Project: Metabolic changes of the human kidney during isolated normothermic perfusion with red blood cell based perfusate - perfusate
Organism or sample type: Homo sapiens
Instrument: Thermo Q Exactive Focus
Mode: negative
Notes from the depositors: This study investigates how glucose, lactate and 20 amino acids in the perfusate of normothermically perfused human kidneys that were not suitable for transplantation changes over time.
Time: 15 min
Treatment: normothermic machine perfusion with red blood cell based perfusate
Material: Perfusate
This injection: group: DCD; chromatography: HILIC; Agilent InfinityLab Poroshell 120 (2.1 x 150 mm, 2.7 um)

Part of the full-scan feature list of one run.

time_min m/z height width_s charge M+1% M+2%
12.74 317.976 5.6e4 10 - - -
12.74 196.865 8.8e4 7 - - -
12.74 311.085 7.5e4 7 - - -
12.74 169.011 6.4e4 7 - - -
12.74 127.996 5.1e4 4 - - -
12.74 111.000 5.0e4 3 - - -
12.74 281.248 4.7e4 20 - - -
12.74 272.922 4.1e4 5 - - -
12.74 364.903 4.0e4 8 - - -
12.75 314.908 2.0e5 35 - - -
12.75 342.894 9.7e4 16 - - -
12.75 364.877 9.5e4 4 - - -
12.75 336.890 8.3e4 9 - - -
12.75 288.082 4.2e4 5 - - -
12.75 248.057 5.8e4 18 - - -
12.75 460.830 3.9e4 8 - - -
12.76 164.978 1.5e5 20 - - -
12.76 171.139 1.2e5 37 - - -
12.76 182.988 1.5e5 26 - - -
12.76 418.892 3.7e4 7 - - -
12.76 93.981 3.4e4 5 - - -
12.76 136.991 3.2e4 5 - - -
12.77 178.980 5.4e4 3 - - -
12.77 408.866 4.4e4 4 - - -
12.77 165.951 6.3e4 2 - - -
12.77 116.072 6.1e4 7 - - -
12.77 681.967 5.5e4 6 - - -
12.77 253.217 4.5e4 11 - - -
12.77 537.820 3.3e4 4 - - -
12.77 118.969 3.2e4 3 - - -
12.78 228.931 2.0e5 18 - - -
12.78 82.003 1.1e5 3 - - -
12.78 254.961 4.8e4 12 - - -
12.78 143.071 6.2e4 3 - - -
12.79 174.897 7.8e4 3 - - -
12.79 83.033 3.9e4 2 - - -
12.79 465.933 3.1e4 2 - - -
12.80 132.868 9.0e4 26 - - -
12.80 140.981 8.8e4 5 - - -
12.80 279.066 3.1e4 5 - - -
